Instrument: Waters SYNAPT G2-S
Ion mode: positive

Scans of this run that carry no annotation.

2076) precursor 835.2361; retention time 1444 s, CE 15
#m/z	Int.
148.0654	189
207.0314	206
221.0832	463
221.0888	183
222.0849	218
267.9979	266
281.0499	1000
282.0493	281
283.0479	631
341.0132	264
343.0160	258
355.0668	762
356.0717	875
357.0653	616
357.0756	277
358.0685	188
505.1067	189
835.2418	216

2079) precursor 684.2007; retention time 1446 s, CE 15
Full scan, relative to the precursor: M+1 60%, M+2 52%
#m/z	Int.
147.0648	319
207.0324	558
221.0840	590
222.0833	171
266.9982	453
281.0515	327
324.9829	200
324.9908	129
341.0144	1000
341.0216	655
342.0167	614
343.0157	355
355.0676	816
356.0705	247
400.9851	277
429.0872	741
430.0887	381
684.2068	150

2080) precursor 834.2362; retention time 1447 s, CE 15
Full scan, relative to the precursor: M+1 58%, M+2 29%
#m/z	Int.
120.1315	631
147.0647	166
207.0334	143
208.0332	189
221.0833	392
221.0883	269
222.0858	143
266.9976	141
281.0475	527
281.0544	382
282.0504	629
326.9663	153
341.0155	377
355.0689	1000
356.0714	553
357.0677	544
358.0645	269
834.2458	188

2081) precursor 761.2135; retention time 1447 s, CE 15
#m/z	Int.
147.0655	177
182.1849	238
221.0830	354
222.0843	175
266.9970	196
281.0476	663
281.0544	507
282.0465	234
282.0523	593
283.0498	1000
284.0536	180
341.0164	358
342.0157	414
343.0131	367
355.0681	268
417.0296	225
431.0820	178
504.1010	149

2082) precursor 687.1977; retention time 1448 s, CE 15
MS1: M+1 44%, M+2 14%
#m/z	Int.
207.0312	430
221.0787	233
223.0852	239
283.0504	217
324.9848	242
341.0157	1000
342.0179	847
343.0098	301
343.0231	337
344.0168	421
355.0703	375
357.0655	241
403.9785	262
430.0832	321
431.0865	612
432.0803	204
432.0873	234
687.1898	312

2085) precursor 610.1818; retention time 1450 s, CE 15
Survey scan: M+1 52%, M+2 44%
#m/z	Int.
147.0662	279
207.0338	80
221.0844	461
222.0847	99
266.9978	718
267.9974	269
268.9937	112
281.0506	512
282.0490	154
326.9642	148
355.0701	1000
356.0678	291
357.0613	117
357.0714	171
400.9853	284
401.9843	87
415.0311	80
610.1837	84

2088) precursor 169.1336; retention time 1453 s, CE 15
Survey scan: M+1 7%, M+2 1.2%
#m/z	Int.
116.0607	412
123.0913	1000
138.1109	471
153.1388	706
169.1309	618

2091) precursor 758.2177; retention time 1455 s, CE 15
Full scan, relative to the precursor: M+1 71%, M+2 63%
#m/z	Int.
147.0662	242
149.0448	121
207.0314	250
221.0843	223
266.9982	136
281.0508	1000
282.0497	198
326.9639	197
341.0169	388
342.0161	122
355.0695	150
356.0705	97
415.0307	70
416.0370	79
429.0879	144
430.0857	72
503.1048	116
758.2146	85

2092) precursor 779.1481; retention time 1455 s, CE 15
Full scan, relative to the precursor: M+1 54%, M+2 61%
#m/z	Int.
178.8726	50
179.0409	81
278.7663	56
336.6899	45
372.6584	51
412.2595	47
419.0591	47
521.4580	56
523.4681	69
537.4952	53
551.5010	81
579.2018	54
594.1986	69
609.2836	47
622.1926	50
672.6415	86
675.1539	51
779.1470	1000

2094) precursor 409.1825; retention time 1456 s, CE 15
#m/z	Int.
125.1168	162
136.0789	177
157.0967	221
160.1105	169
172.9896	192
181.1056	177
185.0127	155
219.0786	184
268.2652	464
269.2705	155
312.2298	177
314.1413	265
317.3103	147
320.2332	243
368.0365	162
395.2209	287
409.1777	434
409.1841	1000

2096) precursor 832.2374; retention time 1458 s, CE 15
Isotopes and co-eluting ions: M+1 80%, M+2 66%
#m/z	Int.
147.0655	125
149.0449	81
207.0320	214
221.0845	557
222.0838	113
266.9986	277
268.9970	77
281.0515	716
282.0507	132
283.0486	87
326.9626	141
341.0168	292
355.0693	1000
356.0719	186
357.0663	187
400.9833	93
429.0884	127
832.2363	209

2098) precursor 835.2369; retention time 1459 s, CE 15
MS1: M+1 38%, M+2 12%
#m/z	Int.
147.0667	344
207.0342	253
221.0865	621
221.0914	212
222.0862	282
223.0831	245
266.9967	316
267.0053	272
268.9961	184
281.0493	1000
282.0515	724
283.0472	645
355.0711	856
356.0663	517
357.0680	683
358.0681	189
415.0340	187
417.0309	245

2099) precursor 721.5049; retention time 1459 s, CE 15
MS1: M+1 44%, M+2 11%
#m/z	Int.
114.8934	246
176.8757	136
178.8702	133
278.7573	213
282.7422	218
306.2624	161
311.2855	152
313.2707	137
316.8040	128
370.6634	161
444.4601	242
481.8076	270
498.0012	242
533.1289	246
550.9050	204
659.4482	128
694.3002	133
721.4949	1000

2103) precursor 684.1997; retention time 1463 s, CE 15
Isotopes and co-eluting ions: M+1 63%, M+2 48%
#m/z	Int.
147.0660	144
207.0325	276
221.0847	400
266.9982	321
281.0482	254
281.0541	105
324.9843	121
341.0166	1000
342.0177	347
343.0179	163
355.0682	306
356.0680	92
400.9834	182
401.9805	61
429.0878	447
430.0871	192
431.0848	168
684.1984	102

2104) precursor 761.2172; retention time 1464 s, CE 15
#m/z	Int.
147.0654	461
162.1273	227
207.0336	416
221.0855	284
222.0905	278
223.0804	264
281.0493	911
282.0525	1000
283.0463	903
328.9624	299
341.0108	191
341.0186	366
342.0134	259
342.0210	409
343.0117	255
343.0203	343
432.0896	214
506.1071	205

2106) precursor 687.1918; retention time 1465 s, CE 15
#m/z	Int.
147.0650	541
207.0309	547
209.0303	459
221.0839	436
221.0883	428
223.0837	480
281.0512	585
341.0211	1000
342.0120	521
342.0251	509
343.0088	948
343.0186	759
344.0122	558
344.0206	386
357.0640	687
402.9799	390
431.0867	667
432.0896	809

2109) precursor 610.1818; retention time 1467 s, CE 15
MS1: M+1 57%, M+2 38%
#m/z	Int.
147.0661	134
221.0836	472
222.0849	81
250.9662	67
266.9975	597
267.9955	58
268.0011	97
281.0515	546
282.0531	131
283.2611	58
285.0058	60
326.9619	92
355.0689	1000
356.0689	363
357.0679	165
400.9742	78
400.9825	237
401.9821	78

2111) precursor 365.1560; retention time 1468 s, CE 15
#m/z	Int.
193.0979	196
205.0731	238
226.0801	185
251.1030	226
252.1222	244
275.2305	262
291.1513	214
296.9182	482
296.9370	214
307.2685	417
307.9932	244
324.3211	608
324.3288	313
324.9795	461
324.9926	469
326.9632	1000
326.9914	196
327.9664	232

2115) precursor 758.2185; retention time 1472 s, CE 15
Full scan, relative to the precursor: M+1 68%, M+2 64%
#m/z	Int.
147.0668	255
207.0319	137
221.0833	227
222.0862	66
266.9993	158
281.0506	1000
282.0505	214
283.0471	67
299.0599	78
326.9642	108
341.0157	363
342.0187	89
343.0154	70
355.0702	120
415.0342	147
429.0872	116
503.1013	94
758.2142	87

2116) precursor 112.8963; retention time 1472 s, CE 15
#m/z	Int.
113.0730	1000

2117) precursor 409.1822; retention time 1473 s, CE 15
#m/z	Int.
106.0739	287
112.8956	208
123.0813	273
140.1071	165
225.1438	165
233.1131	208
238.9920	223
245.1501	230
245.2287	165
268.2665	172
298.3395	187
330.8353	230
352.2899	251
368.1818	287
375.3659	194
383.3419	223
395.3503	273
409.1778	1000

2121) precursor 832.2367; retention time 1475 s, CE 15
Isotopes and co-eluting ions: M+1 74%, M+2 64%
#m/z	Int.
147.0661	217
207.0294	67
207.0351	114
221.0847	464
222.0859	96
223.0790	76
266.9982	279
281.0500	749
282.0492	120
282.0551	69
283.0506	108
326.9629	68
341.0158	283
355.0695	1000
356.0696	285
357.0654	129
400.9789	74
415.0374	70

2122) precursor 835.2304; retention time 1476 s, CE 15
#m/z	Int.
147.0665	359
221.0854	444
267.0014	494
268.9975	247
281.0529	866
282.0507	721
283.0467	433
283.0554	204
292.0754	558
328.9639	209
341.0172	193
342.0119	224
355.0717	589
356.0699	406
357.0678	1000
358.0647	553
415.0355	191
429.0908	199

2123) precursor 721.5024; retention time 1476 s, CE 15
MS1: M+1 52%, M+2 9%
#m/z	Int.
112.8970	926
129.0746	311
215.1713	340
229.0797	320
244.7858	291
259.0922	243
263.1824	243
372.6589	243
388.7740	243
475.0883	359
505.5829	281
572.9652	262
638.4176	1000
678.3966	252
694.3981	398
696.4727	302
710.3615	398
721.5079	304

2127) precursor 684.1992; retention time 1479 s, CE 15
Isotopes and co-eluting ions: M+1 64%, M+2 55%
#m/z	Int.
147.0659	192
207.0317	307
221.0832	319
222.0851	110
266.9981	296
281.0509	250
324.9855	99
341.0172	1000
342.0201	190
343.0114	137
343.0190	134
355.0644	220
355.0726	129
356.0701	112
400.9835	135
429.0879	411
430.0833	103
431.0855	94

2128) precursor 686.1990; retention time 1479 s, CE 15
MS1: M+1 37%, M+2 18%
#m/z	Int.
147.0676	369
207.0327	399
221.0849	564
222.0851	281
266.9994	284
281.0481	316
324.9855	235
325.9854	262
341.0146	1000
341.0219	343
342.0164	966
343.0145	908
356.0699	434
357.0674	470
429.0865	392
430.0891	282
431.0816	636
432.0853	249

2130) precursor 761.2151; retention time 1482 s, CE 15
#m/z	Int.
147.0661	366
207.0330	384
221.0856	474
223.0824	168
266.9980	165
281.0508	738
282.0512	798
283.0479	1000
283.0581	210
284.0424	248
341.0147	236
342.0154	217
343.0143	590
344.0176	182
357.0667	296
429.0885	221
431.0884	228
761.2183	268

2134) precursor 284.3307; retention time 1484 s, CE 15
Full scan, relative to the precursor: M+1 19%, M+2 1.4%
#m/z	Int.
164.0362	27
186.9761	30
198.9490	26
199.1246	29
203.1275	21
205.0144	26
213.0653	27
221.1048	22
222.9385	31
240.0738	23
240.2343	36
241.2652	24
250.9669	52
252.9473	42
258.2758	31
264.1195	25
268.3087	22
284.3301	1000

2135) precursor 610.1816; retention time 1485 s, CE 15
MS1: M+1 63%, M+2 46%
#m/z	Int.
147.0660	197
149.0456	79
221.0799	71
221.0863	219
222.0856	95
265.0205	65
266.9986	701
267.9986	112
281.0511	451
282.0519	80
326.9651	141
355.0690	1000
356.0689	344
357.0701	95
400.9756	65
400.9840	230
415.0339	80
610.1779	68

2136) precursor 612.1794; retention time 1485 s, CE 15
#m/z	Int.
148.0702	222
221.0858	533
222.0884	484
223.0814	289
266.0199	236
266.9991	1000
267.9983	377
268.9939	534
269.9949	225
281.0525	786
282.0516	371
283.0483	260
355.0675	749
356.0700	938
357.0611	372
357.0690	478
358.0688	329
400.9795	225

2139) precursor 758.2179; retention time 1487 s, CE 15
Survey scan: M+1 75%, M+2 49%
#m/z	Int.
147.0661	258
207.0318	206
221.0844	233
266.9978	97
281.0500	1000
282.0513	306
283.0484	133
326.9635	139
341.0170	461
342.0205	81
355.0688	151
415.0346	190
416.0364	79
417.0350	75
429.0830	87
503.1055	116
758.2072	75
758.2242	97

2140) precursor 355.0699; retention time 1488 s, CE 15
#m/z	Int.
152.1101	146
172.2171	252
182.9593	107
186.0267	110
188.1031	110
192.9800	341
222.9389	167
250.8779	103
250.9610	146
250.9702	178
266.9990	1000
268.0013	451
268.9931	200
269.0019	183
299.8980	181
335.0253	493
339.1858	121
340.1871	168

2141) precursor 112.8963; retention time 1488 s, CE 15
#m/z	Int.
109.6271	1000

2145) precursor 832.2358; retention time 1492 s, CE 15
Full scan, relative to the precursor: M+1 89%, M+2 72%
#m/z	Int.
147.0662	221
207.0318	193
221.0840	686
267.0001	317
281.0508	822
282.0526	170
283.0493	72
326.9632	86
341.0108	122
341.0176	244
342.0177	117
355.0685	1000
356.0674	356
357.0677	175
400.9810	131
416.0323	78
429.0871	128
832.2402	133

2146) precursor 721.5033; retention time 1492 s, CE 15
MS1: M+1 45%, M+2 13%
#m/z	Int.
160.9006	399
189.0722	387
215.0453	423
285.7498	387
296.8466	375
319.6858	568
409.1668	387
420.6611	363
455.2391	375
488.8001	471
498.9535	484
501.1558	387
552.6696	441
584.7310	411
623.3983	351
626.7775	351
698.0430	435
721.5032	1000

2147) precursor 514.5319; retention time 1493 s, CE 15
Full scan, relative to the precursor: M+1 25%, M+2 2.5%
#m/z	Int.
114.8916	40
176.8745	33
226.2532	27
240.2659	273
240.2723	129
242.2766	40
422.4700	658
422.4828	136
423.4721	271
423.4820	82
424.4734	64
424.4915	32
445.0822	28
471.2120	28
498.4547	27
499.3535	33
500.4542	32
514.5322	1000

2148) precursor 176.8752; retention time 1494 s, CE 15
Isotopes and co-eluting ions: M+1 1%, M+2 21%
#m/z	Int.
109.0780	195
121.0759	441
125.1094	312
134.9832	454
135.0925	828
149.1063	234
151.1265	623
162.0902	389
162.1344	389
162.8782	208
165.1330	287
165.1403	1000
166.1453	454

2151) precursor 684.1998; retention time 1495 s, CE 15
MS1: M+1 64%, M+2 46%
#m/z	Int.
147.0665	207
207.0327	245
221.0834	381
266.9980	263
281.0488	188
282.0497	74
324.9860	75
325.9839	74
341.0170	1000
342.0173	323
343.0138	125
355.0683	290
357.0691	75
400.9851	119
429.0863	520
430.0890	172
431.0793	89
684.1956	128

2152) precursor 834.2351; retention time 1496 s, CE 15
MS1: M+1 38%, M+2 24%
#m/z	Int.
207.0341	195
221.0835	853
222.0854	252
266.9970	542
268.0011	203
281.0507	1000
282.0497	409
282.0559	198
283.0490	404
341.0139	238
343.0162	245
355.0648	586
355.0719	405
356.0643	604
356.0736	536
357.0668	929
358.0688	238
834.2333	358

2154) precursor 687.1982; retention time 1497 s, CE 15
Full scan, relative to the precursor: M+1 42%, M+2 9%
#m/z	Int.
147.0662	317
148.0685	303
207.0288	447
208.0319	511
283.0475	701
326.9857	381
341.0143	1000
342.0162	596
343.0120	816
343.0187	321
344.0154	572
355.0623	320
357.0725	511
430.0827	276
431.0870	592
432.0872	351
480.7161	333
687.1988	274

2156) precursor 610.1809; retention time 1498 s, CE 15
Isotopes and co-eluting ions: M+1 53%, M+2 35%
#m/z	Int.
147.0649	122
207.0300	90
221.0842	417
222.0834	182
266.9942	308
267.0010	422
267.9992	162
281.0498	395
282.0481	90
282.0575	98
326.9639	122
355.0689	1000
356.0659	73
356.0726	161
357.0687	166
400.9776	119
400.9858	121
401.9821	88
